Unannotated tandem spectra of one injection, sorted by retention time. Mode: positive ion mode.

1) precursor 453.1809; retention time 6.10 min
104.1067 (100)
116.0736 (38)
121.0973 (39)
137.0957 (36)
181.0283 (33)
184.0697 (86)
189.9896 (34)
228.0597 (50)
247.0255 (33)
271.1373 (33)
287.1519 (37)
367.0049 (34)
436.3184 (41)
451.3329 (43)

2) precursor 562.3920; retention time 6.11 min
133.1030 (73)
179.1000 (100)
180.9212 (78)
193.9966 (73)
271.1224 (98)
286.1679 (75)
289.1588 (85)
335.2234 (73)
358.6721 (73)
381.0772 (75)
385.4451 (73)
402.8178 (80)
438.0579 (73)
449.0905 (75)

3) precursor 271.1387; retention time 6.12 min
117.0706 (56)
127.0493 (43)
144.9704 (45)
153.0257 (46)
158.1887 (52)
161.0613 (42)
162.1011 (52)
165.0769 (48)
171.1045 (43)
174.9030 (48)
186.2279 (53)
201.0753 (80)
255.1492 (100)
269.2215 (46)

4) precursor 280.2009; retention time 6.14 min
97.1018 (25)
111.0912 (33)
123.0845 (28)
135.0826 (27)
137.0606 (29)
149.0242 (80)
149.0462 (35)
152.1112 (28)
164.1066 (26)
195.0880 (38)
221.1130 (26)
224.1293 (100)
234.1257 (34)
265.2262 (27)

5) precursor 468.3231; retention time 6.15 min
104.1054 (62)
105.1134 (24)
129.0718 (19)
184.0729 (100)
236.1552 (26)
275.1151 (21)
277.1392 (19)
291.1246 (23)
296.1175 (19)
336.2550 (18)
339.1188 (22)
380.2845 (20)
381.2526 (34)
452.3457 (20)

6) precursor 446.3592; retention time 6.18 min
142.0284 (18)
187.1035 (19)
224.1212 (22)
228.0535 (18)
236.1492 (100)
237.1546 (32)
265.8781 (18)
276.8545 (19)
303.0764 (20)
333.0984 (18)
385.2064 (18)
428.3345 (29)
429.3443 (23)
430.3436 (26)

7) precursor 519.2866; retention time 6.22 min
49.0549 (5)
103.1110 (5)
104.1051 (5)
184.0756 (18)
195.2124 (6)
237.9846 (6)
243.1180 (6)
271.1296 (100)
272.1339 (25)
301.1498 (6)
311.2594 (5)
321.1368 (5)
378.3076 (6)
417.8385 (5)

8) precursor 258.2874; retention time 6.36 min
99.0422 (27)
111.8959 (34)
117.0639 (28)
130.0367 (27)
135.0916 (27)
150.0535 (34)
157.0948 (29)
159.0918 (26)
162.9585 (34)
171.1038 (100)
172.1093 (28)
206.0365 (30)
256.2057 (98)
256.2403 (47)

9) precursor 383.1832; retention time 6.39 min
78.9033 (15)
121.0662 (24)
130.0706 (13)
156.0338 (13)
163.0701 (14)
219.0485 (14)
221.1243 (14)
222.1465 (14)
240.0981 (14)
253.1295 (14)
260.1513 (14)
271.1315 (100)
272.1273 (23)
302.1414 (35)

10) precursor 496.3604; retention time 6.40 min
103.0401 (9)
105.1233 (11)
124.0717 (9)
184.0733 (100)
203.0419 (10)
236.1484 (32)
237.1589 (10)
251.1174 (10)
251.1395 (9)
265.1541 (10)
289.1780 (13)
302.1373 (10)
375.1083 (10)
404.0236 (12)

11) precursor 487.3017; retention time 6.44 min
129.0782 (46)
156.0313 (46)
173.0249 (45)
185.1181 (43)
207.1319 (42)
237.1190 (46)
251.1710 (52)
259.1218 (47)
293.1377 (43)
293.2400 (49)
297.2034 (48)
367.1942 (44)
370.8646 (42)
431.2501 (100)

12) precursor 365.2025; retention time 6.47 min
107.9957 (43)
111.0443 (47)
117.0684 (49)
121.9660 (57)
123.0807 (100)
133.1000 (42)
137.0328 (49)
147.1157 (42)
165.0885 (51)
217.1531 (44)
264.8695 (43)
315.2363 (52)
331.2668 (48)
349.2329 (43)

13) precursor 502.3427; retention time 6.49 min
104.1087 (49)
146.9799 (17)
180.8943 (10)
226.0921 (11)
261.1320 (12)
278.8816 (10)
307.0916 (12)
375.2211 (10)
390.1716 (12)
419.2558 (16)
420.2997 (10)
443.2538 (100)
444.2592 (19)
445.2691 (14)

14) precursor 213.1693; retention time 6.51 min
91.0582 (45)
102.0567 (40)
115.9684 (36)
117.0704 (35)
122.9792 (40)
128.0630 (100)
129.0666 (50)
136.9312 (39)
143.1024 (47)
145.1021 (43)
146.0988 (39)
152.9542 (36)
154.9446 (37)
157.1000 (43)

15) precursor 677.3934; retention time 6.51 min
107.0958 (93)
131.0875 (80)
203.1415 (87)
215.2655 (78)
246.9876 (98)
279.1929 (77)
390.3050 (78)
393.3188 (87)
426.1751 (77)
462.7566 (100)
475.0132 (78)
590.1700 (78)
649.4550 (92)
661.3218 (80)

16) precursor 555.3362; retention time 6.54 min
98.9829 (3)
109.1072 (3)
177.0295 (8)
233.0909 (23)
234.0945 (3)
239.2371 (4)
287.2008 (3)
289.1542 (100)
290.1588 (21)
291.1623 (4)
307.1663 (10)
308.1658 (3)
313.2702 (4)
553.3746 (3)

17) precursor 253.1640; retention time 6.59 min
119.0297 (38)
124.1429 (30)
138.9604 (48)
140.9841 (30)
151.0598 (42)
156.0815 (28)
158.0969 (31)
170.0957 (33)
171.1029 (100)
172.1110 (63)
184.1131 (67)
185.0481 (38)
208.9236 (35)
234.9536 (39)

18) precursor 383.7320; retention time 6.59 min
117.0752 (30)
131.0844 (30)
133.1027 (26)
136.0395 (30)
137.1024 (32)
138.9896 (30)
158.0368 (29)
172.1238 (26)
216.0224 (36)
254.1421 (33)
257.1276 (29)
271.1307 (100)
293.2031 (26)
311.0451 (29)

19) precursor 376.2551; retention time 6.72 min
104.1177 (42)
112.9954 (43)
131.0925 (40)
133.0612 (38)
136.9303 (100)
154.9146 (49)
162.9454 (41)
168.0304 (52)
173.1376 (38)
175.1527 (38)
192.9556 (47)
236.1333 (55)
237.1498 (38)
240.0443 (44)

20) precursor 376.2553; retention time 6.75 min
128.9860 (57)
158.0396 (69)
203.1786 (80)
225.1713 (55)
251.0708 (57)
261.1624 (97)
264.0865 (59)
264.1206 (100)
270.1699 (67)
278.1044 (70)
287.2353 (89)
316.2198 (78)
318.2049 (61)
328.1279 (77)

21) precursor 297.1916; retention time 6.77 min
47.9957 (36)
78.0729 (29)
123.0852 (40)
128.0562 (33)
129.0718 (29)
158.1910 (74)
171.1165 (28)
172.2075 (29)
173.1341 (34)
179.0811 (28)
186.2182 (100)
201.0478 (30)
235.0858 (32)
240.9907 (32)

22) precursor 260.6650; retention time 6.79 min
104.1069 (81)
105.1074 (53)
112.9894 (73)
125.0015 (57)
140.0283 (36)
158.0465 (37)
162.9458 (50)
180.9563 (60)
184.0722 (100)
210.9702 (63)
220.7691 (35)
241.0055 (48)
246.0620 (34)
258.0502 (39)

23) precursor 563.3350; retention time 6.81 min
104.1073 (100)
186.9886 (15)
219.9802 (15)
261.1537 (15)
285.1356 (15)
286.3110 (15)
293.1768 (51)
298.1798 (29)
445.2784 (28)
446.2643 (21)
453.2415 (17)
461.2268 (34)
462.2378 (17)
520.3287 (15)

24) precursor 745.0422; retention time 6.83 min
163.8617 (26)
179.1182 (23)
337.1531 (22)
388.2901 (23)
389.2948 (23)
445.2552 (22)
476.1283 (29)
504.3367 (100)
513.4111 (23)
523.2848 (23)
546.0084 (31)
562.2844 (29)
649.7690 (24)
743.4515 (23)

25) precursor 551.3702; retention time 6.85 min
104.1060 (73)
130.0802 (61)
142.0641 (46)
184.0721 (70)
269.1467 (51)
273.1469 (61)
283.1190 (46)
293.1708 (96)
297.1825 (64)
298.1815 (100)
301.1422 (70)
366.9440 (59)
481.4295 (49)
530.4128 (50)

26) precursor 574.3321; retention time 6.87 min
93.0731 (11)
104.1058 (24)
108.0911 (11)
184.0742 (100)
285.1499 (13)
297.1836 (33)
298.1812 (13)
299.1599 (13)
311.1623 (19)
325.1732 (13)
389.3054 (13)
445.2707 (15)
504.3344 (14)
572.3804 (20)

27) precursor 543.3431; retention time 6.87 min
219.0995 (8)
271.1302 (33)
272.1314 (7)
273.1451 (18)
291.1897 (11)
293.1724 (100)
294.1771 (30)
294.2082 (8)
297.1845 (25)
298.1884 (9)
345.1354 (10)
391.3445 (7)
459.2960 (7)
541.3206 (10)

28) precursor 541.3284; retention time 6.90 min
165.0874 (10)
181.0471 (7)
211.1191 (7)
270.3121 (10)
271.1285 (39)
273.1385 (17)
289.1512 (12)
290.1717 (9)
290.2056 (8)
293.1721 (100)
294.1770 (25)
295.1819 (8)
297.1814 (11)
369.3002 (7)

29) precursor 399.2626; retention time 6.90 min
105.0750 (42)
119.0886 (64)
133.0659 (44)
135.0794 (100)
190.9621 (43)
221.0719 (45)
244.1437 (48)
245.1149 (44)
264.9576 (42)
268.2104 (50)
271.0930 (46)
284.0676 (43)
319.1255 (50)
333.1325 (42)

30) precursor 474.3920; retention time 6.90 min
153.0826 (27)
158.1699 (24)
174.1328 (24)
197.1307 (27)
236.1518 (100)
237.1530 (37)
248.1750 (25)
273.1615 (23)
313.2859 (25)
319.1148 (28)
418.2748 (24)
455.2443 (24)
456.3695 (37)
457.3651 (26)

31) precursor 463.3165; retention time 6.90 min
123.0435 (100)
127.0360 (55)
171.1178 (83)
187.1487 (53)
194.0938 (58)
203.0824 (54)
232.1295 (54)
247.1508 (65)
281.1844 (56)
362.3151 (63)
384.2724 (68)
399.1196 (57)
402.2806 (53)
412.2196 (53)

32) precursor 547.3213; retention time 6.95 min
184.0751 (17)
271.1310 (100)
272.1305 (20)
273.1404 (32)
285.1445 (26)
292.1714 (14)
297.1427 (20)
297.1819 (91)
298.1868 (15)
299.1612 (25)
301.1110 (11)
301.1413 (21)
327.1375 (11)
461.2567 (11)

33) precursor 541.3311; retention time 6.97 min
117.0706 (7)
271.1295 (52)
272.1300 (19)
278.1208 (6)
289.1574 (8)
291.2308 (38)
293.1719 (100)
294.1738 (18)
295.1227 (7)
295.1806 (12)
297.1817 (21)
303.1975 (6)
363.1064 (8)
391.2415 (6)

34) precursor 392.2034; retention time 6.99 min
107.0793 (77)
116.0628 (87)
128.9882 (73)
251.1907 (71)
266.7031 (74)
297.1804 (81)
298.2037 (81)
317.2222 (84)
319.1286 (100)
333.1339 (92)
371.2569 (79)
372.2585 (81)
389.2809 (87)
390.2907 (92)

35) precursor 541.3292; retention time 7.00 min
171.1228 (9)
233.0368 (9)
271.1306 (77)
272.1331 (18)
273.1467 (15)
276.1694 (10)
290.1607 (15)
290.2114 (25)
291.2297 (59)
293.1722 (100)
294.1757 (23)
297.1844 (34)
297.2320 (12)
325.1298 (10)

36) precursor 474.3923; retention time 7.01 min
52.9619 (11)
134.9068 (12)
159.1172 (11)
163.0756 (11)
177.0098 (11)
204.0021 (13)
236.1471 (100)
237.1533 (19)
242.7862 (12)
263.1589 (12)
339.2142 (12)
365.1348 (11)
456.3673 (16)
457.3678 (13)

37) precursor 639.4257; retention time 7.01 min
123.0411 (60)
143.0953 (74)
268.1253 (63)
287.3067 (59)
333.1416 (100)
345.9778 (61)
366.1967 (80)
367.1609 (70)
374.2463 (63)
377.8627 (61)
388.2521 (77)
393.2361 (59)
607.1556 (65)
637.3292 (55)

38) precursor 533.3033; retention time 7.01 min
145.1022 (20)
203.0622 (19)
258.2797 (19)
271.1307 (34)
273.1446 (20)
285.1465 (100)
285.1853 (23)
286.1490 (24)
286.3099 (27)
306.0043 (21)
333.1492 (31)
444.1352 (19)
512.1994 (21)
531.3838 (25)

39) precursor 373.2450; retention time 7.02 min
97.0665 (44)
108.9992 (52)
121.0950 (43)
127.1143 (44)
133.0638 (48)
133.1005 (43)
137.1165 (60)
184.9752 (45)
186.0459 (56)
197.1332 (51)
302.2211 (46)
317.1016 (44)
321.1869 (44)
371.2751 (100)

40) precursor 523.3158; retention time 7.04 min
184.0706 (26)
250.1728 (13)
270.3183 (13)
271.1304 (39)
272.1367 (14)
273.1450 (100)
274.1486 (11)
279.1561 (12)
295.2039 (10)
309.2263 (10)
341.3069 (26)
371.9935 (10)
520.3138 (10)
523.3165 (14)

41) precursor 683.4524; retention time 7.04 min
283.2158 (54)
333.1573 (100)
335.1867 (61)
352.2141 (56)
374.2310 (62)
388.2868 (56)
397.2128 (54)
413.1005 (62)
432.1788 (56)
433.2428 (56)
470.4439 (70)
503.1410 (58)
535.0750 (57)
681.4412 (58)

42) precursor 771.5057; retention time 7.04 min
161.1270 (44)
341.1783 (54)
369.1659 (47)
375.2461 (44)
376.2551 (100)
419.1703 (45)
427.1580 (49)
449.9467 (45)
457.1737 (58)
486.0472 (54)
491.2361 (48)
496.9813 (48)
523.3721 (46)
677.7193 (53)

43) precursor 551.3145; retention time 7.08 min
236.1540 (7)
245.0787 (5)
270.3184 (20)
271.3164 (13)
273.1460 (31)
274.1470 (13)
275.1245 (5)
279.1483 (13)
293.1656 (9)
298.1918 (6)
299.1624 (58)
300.1642 (18)
301.1404 (100)
302.1438 (30)

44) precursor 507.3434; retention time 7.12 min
107.0937 (69)
155.0907 (83)
184.0746 (73)
187.1222 (63)
216.1013 (63)
247.0186 (62)
247.8859 (69)
258.2797 (59)
327.6930 (74)
371.1641 (74)
418.1351 (61)
430.3222 (75)
445.2616 (100)
460.1566 (64)

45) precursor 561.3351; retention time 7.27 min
99.0451 (6)
285.1443 (100)
286.1490 (20)
286.3133 (9)
287.1602 (9)
287.3115 (8)
293.1732 (15)
294.1798 (5)
297.1427 (6)
297.1772 (9)
299.1604 (91)
299.2185 (4)
300.1639 (26)
302.2073 (5)

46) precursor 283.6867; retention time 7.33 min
95.0872 (59)
107.0875 (51)
108.0949 (60)
121.0992 (45)
127.1456 (46)
128.9874 (100)
137.0278 (60)
164.9872 (57)
165.1585 (48)
166.0524 (47)
193.0022 (50)
205.1433 (48)
229.1153 (48)
266.1081 (48)

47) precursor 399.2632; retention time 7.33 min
104.1082 (63)
104.1320 (48)
119.0843 (100)
123.1115 (66)
162.9509 (47)
167.0721 (49)
201.0222 (47)
248.1397 (55)
254.1451 (83)
262.1457 (57)
275.1740 (86)
284.1790 (80)
284.2546 (46)
335.1606 (51)

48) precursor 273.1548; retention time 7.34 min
99.0471 (29)
104.1060 (68)
121.0225 (34)
136.9323 (100)
144.0992 (38)
152.0397 (30)
166.0600 (32)
169.1080 (33)
174.0903 (60)
198.9675 (54)
200.1314 (32)
234.8903 (33)
240.0274 (31)
244.9770 (42)

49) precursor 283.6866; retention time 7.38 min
102.0991 (100)
117.0685 (65)
122.0585 (89)
131.0990 (62)
137.1003 (64)
137.1329 (85)
144.0876 (64)
148.0953 (64)
154.0616 (64)
199.1168 (62)
210.1368 (83)
224.1448 (76)
239.0115 (71)
270.1008 (70)

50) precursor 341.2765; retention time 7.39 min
104.1059 (86)
112.9916 (92)
130.0030 (92)
133.0663 (86)
135.0296 (88)
137.9734 (90)
143.0836 (88)
149.0051 (88)
169.0128 (98)
175.0318 (88)
184.1318 (96)
197.0496 (100)
226.2540 (90)
244.2121 (92)

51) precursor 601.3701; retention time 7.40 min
104.1073 (9)
299.1611 (50)
300.1649 (17)
301.1619 (6)
302.2121 (5)
323.1579 (4)
325.1778 (100)
326.1806 (25)
327.1826 (7)
349.1715 (5)
350.1790 (5)
473.3038 (13)
474.3056 (5)
532.3716 (11)

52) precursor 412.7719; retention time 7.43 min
104.1056 (24)
135.1243 (15)
208.0043 (15)
256.1674 (17)
283.1624 (17)
284.1803 (37)
292.6851 (31)
293.1812 (15)
299.1603 (100)
300.1596 (34)
302.2099 (20)
383.2248 (17)
389.1722 (15)
412.7663 (23)

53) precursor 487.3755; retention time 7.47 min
57.9889 (80)
106.0726 (77)
127.1121 (75)
133.0638 (85)
155.0810 (72)
167.0853 (72)
185.1106 (100)
187.1253 (74)
238.0523 (88)
320.2673 (72)
349.2359 (72)
367.2182 (80)
399.2184 (75)
399.3005 (100)

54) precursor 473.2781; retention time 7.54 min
115.0527 (43)
117.0710 (33)
130.0752 (40)
131.0845 (51)
219.0155 (70)
225.0782 (75)
237.0239 (34)
322.1665 (100)
322.6667 (51)
326.1743 (36)
341.1418 (44)
431.1769 (65)
470.3320 (41)
471.3349 (32)

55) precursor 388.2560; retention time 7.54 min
105.0708 (62)
109.0655 (62)
117.0704 (94)
146.9919 (62)
155.0931 (62)
165.0076 (65)
192.9947 (60)
201.0758 (72)
216.1026 (69)
223.1059 (62)
278.1436 (59)
324.1537 (100)
341.1759 (97)
386.3706 (59)

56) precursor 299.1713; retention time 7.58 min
91.0578 (76)
116.0714 (50)
117.0685 (79)
118.0650 (45)
129.0696 (47)
131.0883 (46)
141.0174 (46)
145.0951 (48)
158.1096 (46)
175.0031 (84)
177.9883 (50)
239.1007 (72)
255.1097 (100)
273.1219 (45)

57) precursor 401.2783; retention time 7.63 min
115.0547 (35)
119.0884 (47)
121.0228 (35)
134.0713 (34)
151.1113 (34)
153.0651 (30)
209.9924 (40)
287.3405 (34)
293.0603 (28)
298.1108 (30)
309.0583 (29)
317.2328 (30)
332.1546 (28)
399.3055 (100)

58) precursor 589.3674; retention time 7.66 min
197.8578 (3)
286.3105 (15)
287.1609 (20)
288.1646 (7)
307.6815 (3)
325.1772 (100)
326.0529 (3)
326.1808 (20)
327.1835 (5)
587.2100 (3)

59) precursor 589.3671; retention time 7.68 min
233.1003 (3)
267.0898 (3)
286.3079 (17)
287.1590 (20)
288.1642 (9)
289.1499 (4)
289.2185 (4)
309.1141 (3)
325.1768 (100)
326.1811 (22)
528.3602 (4)
529.3306 (4)
531.2877 (3)
554.3606 (3)

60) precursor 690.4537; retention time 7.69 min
387.1457 (11)
388.2446 (100)
389.2473 (27)

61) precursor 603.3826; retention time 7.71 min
299.1623 (14)
301.1400 (4)
301.1758 (11)
302.2080 (23)
303.2123 (6)
325.1768 (100)
326.1793 (27)
327.1852 (3)

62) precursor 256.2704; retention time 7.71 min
109.1032 (47)
127.0020 (50)
128.0674 (43)
130.0747 (41)
133.1026 (100)
136.9300 (43)
137.0628 (51)
171.1095 (41)
172.1080 (41)
174.1008 (36)
188.0655 (46)
188.1419 (35)
198.1290 (54)
211.0896 (38)

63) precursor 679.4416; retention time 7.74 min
109.1010 (36)
163.1492 (38)
168.8546 (43)
288.0830 (42)
325.1769 (100)
360.0863 (42)
374.3011 (88)
375.2459 (50)
375.3062 (56)
375.3480 (47)
377.1248 (63)
377.2193 (77)
429.0519 (37)
677.4793 (37)

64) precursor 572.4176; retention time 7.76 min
108.0869 (21)
117.0944 (27)
175.1317 (21)
186.1220 (22)
194.1240 (12)
271.1337 (24)
273.1397 (18)
325.1765 (100)
326.1833 (22)
389.2507 (25)
429.2833 (10)
454.6834 (14)
487.4349 (11)
505.3381 (12)

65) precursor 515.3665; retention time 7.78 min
147.1161 (41)
191.0942 (41)
214.9129 (61)
215.1434 (41)
217.1214 (52)
220.1261 (40)
243.2180 (50)
247.1420 (39)
267.2043 (39)
289.1996 (43)
302.1954 (40)
315.2178 (47)
427.3275 (55)
515.3647 (100)

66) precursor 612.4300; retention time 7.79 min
186.1208 (30)
231.1330 (28)
302.7063 (28)
309.2010 (62)
311.2541 (37)
314.1795 (30)
322.1695 (69)
322.6812 (31)
325.1762 (100)
326.1830 (50)
460.2437 (30)
461.2434 (28)
537.3158 (30)
553.3313 (33)

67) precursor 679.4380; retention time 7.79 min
325.1776 (62)
326.1777 (42)
374.3006 (100)
374.3922 (21)
375.2502 (35)
375.2999 (48)
376.7269 (24)
377.1191 (31)
377.1690 (26)
388.1542 (21)
402.2712 (21)
405.3268 (30)
537.3481 (22)
676.3881 (34)

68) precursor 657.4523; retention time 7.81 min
267.1243 (80)
323.1850 (73)
325.1754 (100)
326.1839 (37)
350.2043 (18)
353.1848 (18)
375.1756 (32)
387.1589 (22)
412.9718 (18)
415.1021 (19)
415.1758 (23)
471.2292 (23)
527.2953 (33)
596.4074 (21)

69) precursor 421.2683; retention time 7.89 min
93.0749 (19)
123.0796 (22)
125.0598 (28)
131.0843 (17)
153.0557 (100)
171.0681 (27)
231.0901 (16)
249.1121 (23)
309.1306 (49)
309.1972 (19)
361.2316 (24)
407.2033 (18)
419.2450 (25)
419.2858 (23)

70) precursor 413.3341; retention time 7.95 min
97.1019 (66)
111.0262 (68)
135.0826 (61)
143.0621 (78)
153.0544 (58)
158.1171 (65)
174.1221 (61)
179.1079 (67)
209.0706 (63)
209.1195 (68)
295.2210 (70)
301.1841 (100)
314.2233 (59)
340.2121 (67)

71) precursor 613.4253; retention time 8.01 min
132.0623 (7)
215.1382 (6)
217.0769 (6)
219.1403 (7)
277.1425 (7)
280.1625 (7)
287.0098 (7)
301.1376 (11)
301.1747 (15)
303.2044 (7)
335.2188 (100)
336.2262 (22)
374.2885 (7)
496.5196 (6)

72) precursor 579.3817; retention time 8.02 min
119.0887 (18)
123.0410 (32)
175.0714 (20)
175.1038 (19)
265.1385 (19)
277.1888 (27)
293.1725 (19)
301.1794 (100)
327.2036 (18)
411.2914 (19)
505.2948 (19)
505.3708 (18)
562.1575 (20)
576.3175 (28)

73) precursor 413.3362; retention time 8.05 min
113.0026 (52)
121.1014 (50)
125.0593 (79)
135.0527 (53)
150.1296 (52)
153.0560 (100)
223.0799 (53)
239.0629 (52)
251.0680 (64)
255.2386 (58)
260.1203 (59)
269.0521 (59)
369.2118 (53)
396.2500 (59)

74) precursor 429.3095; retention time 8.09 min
107.0877 (76)
111.1206 (87)
127.1076 (89)
141.0562 (92)
149.0607 (77)
167.0878 (87)
183.0933 (84)
197.0773 (81)
249.0314 (81)
267.0802 (73)
343.2069 (74)
381.1701 (82)
413.2299 (79)
425.4731 (100)

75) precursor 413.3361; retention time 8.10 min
107.0897 (60)
107.9648 (61)
113.0020 (48)
121.1030 (48)
123.1199 (91)
125.0539 (55)
147.0724 (61)
153.0526 (100)
153.0788 (50)
165.0769 (62)
171.0642 (80)
275.0958 (50)
285.1349 (52)
369.2092 (84)

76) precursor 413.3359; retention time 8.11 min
137.1258 (48)
139.1140 (55)
150.0951 (59)
153.0533 (100)
182.1168 (94)
195.0733 (45)
221.1158 (48)
239.0634 (50)
307.1750 (65)
360.2940 (56)
365.2106 (54)
369.2157 (48)
370.2131 (49)
407.1829 (61)

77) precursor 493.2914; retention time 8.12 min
124.1207 (45)
132.0508 (36)
149.0169 (39)
155.0090 (37)
175.1187 (41)
183.0659 (65)
219.1933 (43)
270.1298 (38)
363.1330 (36)
371.2228 (100)
372.2255 (81)
377.2204 (39)
391.2570 (39)
491.3629 (45)

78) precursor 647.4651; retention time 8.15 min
108.0880 (14)
133.0890 (10)
223.0944 (11)
293.1284 (11)
318.3042 (10)
334.1671 (12)
335.2193 (100)
336.2203 (60)
337.2268 (12)
348.1797 (13)
361.2825 (13)
371.1570 (11)
405.1937 (10)
644.3073 (12)

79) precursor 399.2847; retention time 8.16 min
135.0526 (11)
151.1520 (10)
153.0543 (100)
154.0575 (20)
171.0642 (21)
193.1077 (12)
201.0000 (11)
224.1719 (12)
296.2856 (11)
315.2186 (11)
338.1668 (14)
339.0714 (14)
361.2055 (12)
397.2922 (17)

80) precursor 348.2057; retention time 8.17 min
123.0814 (71)
124.0299 (41)
139.0719 (38)
179.1446 (34)
183.1176 (37)
214.0148 (33)
219.1756 (90)
220.1794 (43)
283.0719 (35)
289.2263 (44)
293.2147 (100)
317.1407 (50)
331.2643 (52)
335.1548 (33)

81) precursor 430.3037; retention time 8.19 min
109.0649 (53)
123.1117 (49)
134.0390 (51)
145.0975 (47)
167.0673 (53)
193.8579 (53)
219.0698 (51)
234.1379 (53)
275.1846 (50)
303.0902 (53)
318.1745 (100)
355.0398 (48)
369.2079 (77)
428.3490 (87)

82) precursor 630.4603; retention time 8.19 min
175.1452 (32)
186.1231 (100)
295.0876 (31)
335.2134 (34)
335.2778 (34)
339.2921 (45)
340.2855 (34)
348.7116 (32)
362.1972 (31)
376.3181 (50)
389.2444 (36)
421.2652 (37)
505.3319 (45)
628.4302 (36)

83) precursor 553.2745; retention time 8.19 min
133.1028 (82)
137.0933 (82)
253.2484 (82)
255.1714 (77)
259.1450 (80)
285.1047 (80)
346.0963 (90)
351.2137 (80)
378.2304 (77)
423.4434 (78)
489.2601 (92)
550.3638 (80)
551.3420 (100)
551.3549 (82)

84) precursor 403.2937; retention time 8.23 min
127.0737 (71)
154.0563 (81)
165.9908 (74)
170.0125 (78)
178.1685 (81)
184.9829 (81)
189.1286 (66)
205.1147 (78)
242.1411 (100)
287.1105 (78)
299.2209 (81)
317.2285 (79)
358.1435 (69)
385.2691 (93)

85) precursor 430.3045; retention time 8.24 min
101.9460 (23)
114.0706 (25)
114.8649 (26)
123.0519 (26)
172.1132 (20)
189.1286 (22)
232.9785 (22)
245.1857 (21)
311.2870 (20)
318.1692 (100)
335.2188 (22)
363.2388 (27)
371.2215 (23)
427.3253 (38)

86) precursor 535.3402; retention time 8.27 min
104.1100 (49)
123.0830 (56)
158.9691 (48)
163.0705 (49)
167.0337 (47)
223.0967 (49)
225.1122 (53)
244.1774 (52)
335.2184 (53)
349.1316 (58)
461.2502 (70)
473.3607 (60)
521.2612 (53)
533.3755 (100)

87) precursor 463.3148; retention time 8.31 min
121.0596 (60)
135.0521 (59)
135.1007 (63)
139.1090 (68)
178.1337 (67)
207.1004 (59)
217.0148 (61)
231.1076 (77)
288.7212 (63)
351.1833 (100)
351.2275 (61)
431.3083 (63)
443.3331 (95)
461.3455 (60)

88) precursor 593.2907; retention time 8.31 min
173.1381 (30)
244.1343 (27)
309.2809 (28)
328.2116 (28)
351.1790 (29)
475.2962 (29)
479.2292 (31)
530.3388 (48)
531.3425 (30)
533.3141 (40)
573.3575 (30)
590.2445 (52)
590.3582 (78)
591.3636 (100)

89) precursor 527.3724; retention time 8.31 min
119.0885 (28)
151.0766 (37)
152.0788 (32)
161.0572 (48)
175.9543 (26)
179.0701 (32)
207.0637 (45)
225.0731 (100)
226.0836 (25)
227.0860 (25)
240.1689 (26)
303.1516 (31)
305.0432 (30)
363.2915 (42)

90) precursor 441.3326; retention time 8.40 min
107.0813 (33)
109.0627 (49)
119.0144 (31)
123.0431 (33)
123.1160 (44)
137.0628 (61)
148.1168 (32)
181.0487 (100)
182.0530 (49)
191.1376 (35)
202.1667 (32)
303.2492 (37)
310.1856 (33)
422.2968 (39)

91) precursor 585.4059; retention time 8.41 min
177.0863 (21)
181.1243 (25)
213.1767 (21)
223.1803 (20)
248.1775 (29)
279.0274 (21)
289.2393 (22)
378.2509 (21)
401.3403 (21)
416.2003 (28)
421.2552 (100)
483.3474 (21)
528.3162 (24)
583.3835 (33)

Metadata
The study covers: Acropora, Porites
Acquired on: maXis
Extract: 70% methanol
Material: coral or algae tissue disc
Method: maXis qTOF positive mode
Setting: Flint island
Transect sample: C
Study: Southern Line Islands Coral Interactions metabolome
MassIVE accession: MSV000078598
